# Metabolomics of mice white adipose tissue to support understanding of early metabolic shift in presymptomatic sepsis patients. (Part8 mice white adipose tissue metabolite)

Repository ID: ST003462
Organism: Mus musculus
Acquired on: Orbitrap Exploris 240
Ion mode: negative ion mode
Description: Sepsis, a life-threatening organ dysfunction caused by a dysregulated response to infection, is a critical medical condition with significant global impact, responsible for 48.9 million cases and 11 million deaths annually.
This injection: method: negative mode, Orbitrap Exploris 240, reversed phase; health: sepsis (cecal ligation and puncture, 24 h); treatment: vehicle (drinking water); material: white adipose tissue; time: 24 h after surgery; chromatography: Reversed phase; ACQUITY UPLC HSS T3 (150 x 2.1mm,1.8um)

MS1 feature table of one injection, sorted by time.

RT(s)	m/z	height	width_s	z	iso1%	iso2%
603	424.178	4.5e4	10	-	-	-
603	426.829	4.2e4	44	-	-	-
603	214.926	3.8e4	21	-	-	-
603	330.899	3.5e4	13	-	-	-
603	276.896	3.4e4	5	-	-	-
603	390.098	6.4e4	3	-	-	-
603	500.279	6.1e4	5	-	-	-
603	175.962	5.0e4	56	-	-	-
603	475.175	4.9e4	7	-	-	-
603	380.070	4.6e4	3	-	-	-
603	689.094	3.6e4	4	-	-	-
603	157.863	3.2e4	5	-	-	-
603	330.827	3.1e4	13	-	-	-
604	224.909	5.6e4	99	-	-	-
605	333.865	3.4e4	24	-	-	-
605	690.750	5.0e4	34	-	-	-
605	83.931	3.4e4	10	-	-	-
605	347.841	3.1e4	5	-	-	-
606	223.901	1.4e5	21	-	-	-
606	327.831	4.9e4	26	-	-	-
606	468.816	4.7e4	10	-	-	-
606	251.938	4.1e4	21	-	-	-
606	744.785	3.7e4	23	-	-	-
606	262.858	3.5e4	10	-	-	-
606	790.697	3.3e4	4	-	-	-
606	679.705	3.2e4	5	-	-	-
606	260.902	3.1e4	3	-	-	-
607	348.839	3.7e4	20	-	-	-
607	126.905	3.6e4	19	-	-	-
607	327.906	3.4e4	14	-	-	-
607	148.939	3.1e4	10	-	-	-
607	174.926	3.6e4	13	-	-	-
608	616.768	3.8e4	3	-	-	-
609	191.932	5.3e4	47	-	-	-
609	294.880	4.5e4	147	-	-	-
609	147.939	3.8e4	63	-	-	-
609	117.000	3.5e4	13	-	-	-
609	154.974	3.3e4	20	-	-	-
609	191.946	3.2e4	11	-	-	-
609	219.951	1.0e5	14	-	-	-
609	793.691	3.8e4	38	-	-	-
609	214.880	3.2e4	16	-	-	-
610	860.676	3.6e4	5	-	-	-
610	507.876	3.2e4	26	-	-	-
611	134.988	3.6e4	8	-	-	-
611	357.922	3.5e4	15	-	-	-
611	477.778	3.2e4	9	-	-	-
611	276.896	3.1e4	7	-	-	-
612	519.778	5.4e4	29	-	-	-
612	496.790	4.9e4	95	-	-	-
612	130.984	4.8e4	21	-	-	-
612	418.846	3.5e4	6	-	-	-
612	394.817	4.6e4	14	-	-	-
612	474.781	4.3e4	56	-	-	-
612	325.907	4.2e4	105	-	-	-
612	539.826	3.8e4	13	-	-	-
613	89.941	3.6e4	29	-	-	-
614	384.874	4.3e4	64	-	-	-
614	302.874	3.2e4	7	-	-	-
614	189.940	3.1e4	14	-	-	-
614	248.922	3.9e4	5	-	-	-
614	186.934	3.4e4	27	-	-	-
614	157.863	3.2e4	7	-	-	-
614	261.900	3.1e4	6	-	-	-
615	308.864	4.8e4	53	-	-	-
615	355.849	3.7e4	17	-	-	-
615	495.792	3.4e4	7	-	-	-
616	133.904	3.9e4	38	-	-	-
616	89.005	3.3e4	3	-	-	-
616	407.187	5.1e4	3	-	-	-
616	209.919	4.1e4	17	-	-	-
616	538.801	3.7e4	50	-	-	-
617	744.785	3.4e4	7	-	-	-
617	314.848	3.3e4	7	-	-	-
618	299.259	4.5e4	6	-	-	-
618	288.936	4.3e4	39	-	-	-
618	102.934	7.1e4	12	-	-	-
618	233.890	4.1e4	14	-	-	-
618	149.004	4.0e4	37	-	-	-
618	112.988	3.7e4	4	-	-	-
618	324.846	3.3e4	7	-	-	-
619	256.868	4.3e4	93	-	-	-
619	251.915	3.9e4	31	-	-	-
619	444.182	3.3e4	4	-	-	-
619	187.098	3.1e4	5	-	-	-
620	608.735	4.0e4	5	-	-	-
620	119.033	3.2e4	16	-	-	-
620	466.796	3.1e4	7	-	-	-
620	669.750	4.9e4	40	-	-	-
620	158.939	4.4e4	37	-	-	-
620	251.938	4.3e4	4	-	-	-
620	556.720	4.2e4	13	-	-	-
620	347.840	3.8e4	7	-	-	-
620	147.942	3.7e4	26	-	-	-
620	679.705	3.7e4	7	-	-	-
620	159.008	3.6e4	5	-	-	-
620	594.838	3.3e4	20	-	-	-
621	200.859	8.8e4	8	-	-	-
621	121.923	4.9e4	107	-	-	-
621	176.949	3.6e4	61	-	-	-
621	312.837	3.4e4	9	-	-	-
621	324.908	3.2e4	28	-	-	-
622	576.862	4.1e4	126	-	-	-
622	403.849	3.3e4	13	-	-	-
622	102.933	7.7e4	5	-	-	-
622	101.981	3.9e4	70	-	-	-
622	285.853	3.6e4	11	-	-	-
622	464.163	3.2e4	35	-	-	-
623	141.868	3.8e4	22	-	-	-
623	384.874	3.7e4	3	-	-	-
623	355.849	3.3e4	13	-	-	-
624	766.695	4.4e4	30	-	-	-
624	538.826	4.1e4	11	-	-	-
624	206.855	5.7e4	118	-	-	-
624	564.331	4.4e4	3	-	-	-
624	203.074	4.0e4	15	-	-	-
624	451.808	3.5e4	16	-	-	-
624	327.906	3.3e4	5	-	-	-
624	319.890	3.2e4	6	-	-	-
625	263.866	5.2e4	103	-	-	-
625	530.792	3.6e4	26	-	-	-
625	306.859	3.3e4	6	-	-	-
625	187.097	3.2e4	11	-	-	-
626	228.846	1.6e5	222	-	-	-
626	115.921	1.4e5	16	-	-	-
626	134.895	1.0e5	4	-	-	-
626	212.911	9.1e4	3	-	-	-
626	121.905	5.9e4	8	-	-	-
626	390.872	5.2e4	88	-	-	-
626	83.931	4.1e4	5	-	-	-
626	328.891	4.0e4	5	-	-	-
626	342.854	4.0e4	19	-	-	-
626	124.891	3.8e4	61	-	-	-
626	248.922	3.3e4	9	-	-	-
626	202.929	3.2e4	22	-	-	-
626	219.950	1.0e5	16	-	-	-
626	205.883	5.3e4	48	-	-	-
626	426.829	4.2e4	29	-	-	-
626	216.870	3.7e4	29	-	-	-
626	293.179	3.2e4	4	-	-	-
627	89.941	4.2e4	11	-	-	-
627	218.952	4.0e4	76	-	-	-
627	517.779	3.7e4	79	-	-	-
627	348.839	3.1e4	5	-	-	-
628	102.934	6.8e4	7	-	-	-
628	187.889	6.1e4	33	-	-	-
628	130.984	4.1e4	44	-	-	-
628	357.922	3.8e4	8	-	-	-
628	189.889	3.5e4	11	-	-	-
628	488.778	3.3e4	15	-	-	-
629	452.923	4.0e4	12	-	-	-
629	539.826	3.6e4	5	-	-	-
629	344.864	3.1e4	9	-	-	-
630	474.781	4.8e4	20	-	-	-
630	179.903	4.0e4	9	-	-	-
630	320.834	3.7e4	26	-	-	-
630	251.938	3.7e4	19	-	-	-
630	228.897	3.2e4	7	-	-	-
631	219.950	9.8e4	8	-	-	-
631	256.868	4.3e4	38	-	-	-
631	365.884	3.3e4	17	-	-	-
631	518.831	3.3e4	23	-	-	-
631	667.703	3.1e4	7	-	-	-
632	117.000	3.1e4	14	-	-	-
632	157.863	3.1e4	7	-	-	-
633	384.874	3.8e4	34	-	-	-
634	176.949	3.5e4	5	-	-	-
634	102.933	7.5e4	4	-	-	-
634	617.767	3.5e4	20	-	-	-
634	256.921	3.4e4	25	-	-	-
634	305.910	3.4e4	11	-	-	-
634	333.864	3.2e4	11	-	-	-
636	223.901	1.2e5	28	-	-	-
636	384.161	1.1e5	11	-	-	-
636	191.860	6.5e4	88	-	-	-
636	174.951	4.2e4	27	-	-	-
636	147.947	4.0e4	42	-	-	-
636	186.934	3.6e4	22	-	-	-
636	469.284	1.8e5	5	1	30	-
636	241.914	4.7e4	22	-	-	-
636	271.874	4.6e4	40	-	-	-
636	165.844	4.6e4	211	-	-	-
636	357.922	3.3e4	9	-	-	-
636	264.889	3.3e4	7	-	-	-
636	136.906	3.1e4	9	-	-	-
637	450.842	4.1e4	18	-	-	-
637	319.890	3.8e4	24	-	-	-
637	748.724	3.6e4	15	-	-	-
637	166.994	3.3e4	7	-	-	-
637	766.697	3.1e4	9	-	-	-
638	436.132	8.6e4	7	-	-	-
638	305.870	3.1e4	9	-	-	-
638	219.951	9.5e4	7	-	-	-
638	330.899	3.6e4	28	-	-	-
639	426.103	1.0e5	5	-	-	-
639	132.923	3.8e4	11	-	-	-
639	238.858	3.7e4	6	-	-	-
639	343.893	3.3e4	30	-	-	-
639	275.879	3.2e4	7	-	-	-
640	309.857	4.5e4	120	-	-	-
